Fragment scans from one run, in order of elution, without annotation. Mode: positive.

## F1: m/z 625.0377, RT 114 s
622.0294, 1.00 | 623.0323, 0.18 | 540.0060, 0.11 | 477.9908, 0.04 | 558.0175, 0.04 |
393.9717, 0.03 | 475.9945, 0.03

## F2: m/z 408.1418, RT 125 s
241.0769, 1.00 | 232.0721, 0.92 | 217.0694, 0.39 | 204.0623, 0.28 | 320.1067, 0.27 |
166.0452, 0.22 | 195.0886, 0.18 | 223.0663, 0.15 | 153.0423, 0.13 | 287.0669, 0.12 |
144.0367, 0.11 | 269.0573, 0.10 | 175.0506, 0.10 | 194.0800, 0.10 | 235.0786, 0.09 |
210.0773, 0.08 | 273.0505, 0.07 | 201.0728, 0.07 | 196.0502, 0.06 | 251.0440, 0.04 |
149.0807, 0.04 | 195.0569, 0.04 | 214.0589, 0.04 | 138.0680, 0.04 | 234.0716, 0.03 |
218.0702, 0.03 | 152.0485, 0.02 | 237.0290, 0.02

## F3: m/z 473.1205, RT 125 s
315.0609, 1.00 | 297.0504, 0.67 | 84.9600, 0.45 | 279.0398, 0.20 | 195.0886, 0.18 |
298.0490, 0.07 | 316.0632, 0.06 | 102.9697, 0.06 | 301.0787, 0.05

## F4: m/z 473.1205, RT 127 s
315.0616, 1.00 | 297.0508, 0.69 | 84.9596, 0.57 | 195.0865, 0.20 | 163.0376, 0.14 |
279.0416, 0.13 | 316.0640, 0.12 | 102.9684, 0.09 | 298.0551, 0.09 | 287.0688, 0.06 |
317.0621, 0.06 | 411.0526, 0.04 | 194.0827, 0.04

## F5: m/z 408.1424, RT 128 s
232.0721, 1.00 | 241.0766, 0.96 | 217.0695, 0.42 | 166.0444, 0.31 | 320.1071, 0.28 |
195.0873, 0.22 | 204.0624, 0.20 | 175.0491, 0.19 | 287.0651, 0.17 | 153.0419, 0.15 |
194.0788, 0.15 | 223.0671, 0.15 | 269.0585, 0.14 | 210.0767, 0.12 | 144.0364, 0.12 |
235.0798, 0.11 | 195.0580, 0.08 | 273.0507, 0.07 | 138.0655, 0.07 | 201.0717, 0.07 |
149.0813, 0.06 | 187.0434, 0.05 | 251.0446, 0.05 | 214.0585, 0.05 | 255.0417, 0.05 |
218.0724, 0.04 | 196.0483, 0.04 | 122.0418, 0.03

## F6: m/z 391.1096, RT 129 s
195.0875, 1.00 | 138.0658, 0.18 | 196.0905, 0.11 | 163.0366, 0.02 | 197.0926, 0.02

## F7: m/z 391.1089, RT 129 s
195.0874, 1.00 | 138.0657, 0.17 | 196.0906, 0.14 | 163.0396, 0.09 | 273.0287, 0.03

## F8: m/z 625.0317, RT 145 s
622.0289, 1.00 | 623.0317, 0.18 | 540.0062, 0.11 | 477.9901, 0.04 | 558.0168, 0.04 |
475.9941, 0.03 | 455.9884, 0.02 | 393.9712, 0.02

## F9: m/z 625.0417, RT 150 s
622.0290, 1.00 | 623.0314, 0.18 | 540.0063, 0.13 | 477.9894, 0.05 | 558.0171, 0.04 |
393.9709, 0.03 | 475.9930, 0.03 | 455.9886, 0.02

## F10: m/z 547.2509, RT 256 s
547.2515, 1.00 | 245.0623, 0.14 | 545.2090, 0.03

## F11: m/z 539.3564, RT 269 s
86.0965, 1.00 | 296.1616, 0.76 | 381.2520, 0.56 | 409.2469, 0.53 | 268.1658, 0.20 |
199.1804, 0.17 | 382.2538, 0.16 | 227.1757, 0.14 | 410.2487, 0.12 | 297.1637, 0.11 |
269.1660, 0.10 | 183.0772, 0.10 | 155.0797, 0.09 | 289.1612, 0.06 | 522.3257, 0.05 |
87.0994, 0.05 | 131.1164, 0.05 | 228.1748, 0.05 | 383.2599, 0.04 | 163.0408, 0.04

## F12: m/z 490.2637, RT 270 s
490.2637, 1.00 | 329.1743, 0.30 | 147.0444, 0.14 | 307.1758, 0.12 | 311.1620, 0.10 |
194.0886, 0.07 | 330.1797, 0.05 | 148.0454, 0.05

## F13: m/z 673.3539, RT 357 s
673.3546, 1.00 | 371.1649, 0.15 | 353.1599, 0.04

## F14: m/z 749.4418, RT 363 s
749.4416, 1.00 | 636.3590, 0.16 | 637.3640, 0.06 | 590.3645, 0.03

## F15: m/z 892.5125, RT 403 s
892.5153, 1.00 | 745.4435, 0.09

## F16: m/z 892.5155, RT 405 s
892.5157, 1.00 | 745.4507, 0.15

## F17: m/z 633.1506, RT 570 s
633.1507, 1.00 | 633.0831, 0.03

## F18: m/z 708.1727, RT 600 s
708.1722, 1.00 | 200.9539, 0.04

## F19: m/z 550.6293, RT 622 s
550.6294, 1.00 | 173.9891, 0.04

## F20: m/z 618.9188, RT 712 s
615.5833, 1.00 | 616.5798, 0.52 | 540.0049, 0.48 | 558.0172, 0.22 | 477.9892, 0.20 |
475.9938, 0.14 | 368.9531, 0.14 | 237.9823, 0.10 | 393.9676, 0.09 | 90.9747, 0.09 |
220.9524, 0.08 | 351.9715, 0.07 | 415.9665, 0.06 | 455.9886, 0.06 | 195.9715, 0.06

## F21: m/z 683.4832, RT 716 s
615.4958, 1.00 | 616.5014, 0.35 | 617.5013, 0.10 | 295.8960, 0.10 | 616.5760, 0.08 |
220.9559, 0.08 | 226.9511, 0.07 | 317.8792, 0.06 | 195.9706, 0.05 | 615.5800, 0.05 |
368.9525, 0.05 | 408.9382, 0.05 | 263.9625, 0.04

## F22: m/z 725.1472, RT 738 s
725.1484, 1.00 | 709.4846, 0.09 | 295.8989, 0.08 | 685.4382, 0.07 | 317.8835, 0.07 |
325.9441, 0.06 | 710.1381, 0.06 | 226.9571, 0.05

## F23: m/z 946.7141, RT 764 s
877.7277, 1.00 | 878.7287, 0.53 | 879.7335, 0.21 | 621.4828, 0.05 | 622.4883, 0.04 |
880.7291, 0.04

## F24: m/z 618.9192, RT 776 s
540.0078, 1.00 | 478.0017, 0.40 | 558.0125, 0.38 | 615.5838, 0.38 | 475.9949, 0.28 |
616.5806, 0.27 | 415.9784, 0.22 | 455.9855, 0.21 | 368.9548, 0.20

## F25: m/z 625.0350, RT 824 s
622.0287, 1.00 | 623.0319, 0.18 | 540.0061, 0.11 | 477.9888, 0.05 | 558.0164, 0.04 |
455.9871, 0.02 | 475.9930, 0.02 | 393.9706, 0.02

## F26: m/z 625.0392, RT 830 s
622.0289, 1.00 | 623.0322, 0.17 | 540.0066, 0.11 | 477.9890, 0.04 | 558.0175, 0.04 |
475.9937, 0.03 | 455.9868, 0.02 | 393.9713, 0.02

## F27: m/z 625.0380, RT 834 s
622.0289, 1.00 | 623.0317, 0.18 | 540.0059, 0.12 | 558.0169, 0.04 | 477.9890, 0.04 |
393.9708, 0.03 | 475.9935, 0.03 | 455.9877, 0.02

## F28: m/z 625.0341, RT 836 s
622.0289, 1.00 | 623.0325, 0.17 | 540.0069, 0.11 | 477.9896, 0.05 | 558.0164, 0.04 |
475.9938, 0.03 | 393.9712, 0.02 | 455.9875, 0.02

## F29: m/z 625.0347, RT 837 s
622.0289, 1.00 | 623.0319, 0.17 | 540.0063, 0.12 | 477.9884, 0.05 | 558.0167, 0.04 |
393.9707, 0.03 | 475.9932, 0.03 | 455.9868, 0.02

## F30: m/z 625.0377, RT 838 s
622.0289, 1.00 | 623.0319, 0.17 | 540.0049, 0.11 | 477.9893, 0.05 | 558.0170, 0.04 |
475.9935, 0.03 | 393.9698, 0.03 | 455.9870, 0.03

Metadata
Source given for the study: food metagenome
Mass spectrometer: maXis
Sample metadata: method: C18 reversed-phase UHPLC, maXis Impact, positive mode; material: coffee; extract: ethanol
Dataset: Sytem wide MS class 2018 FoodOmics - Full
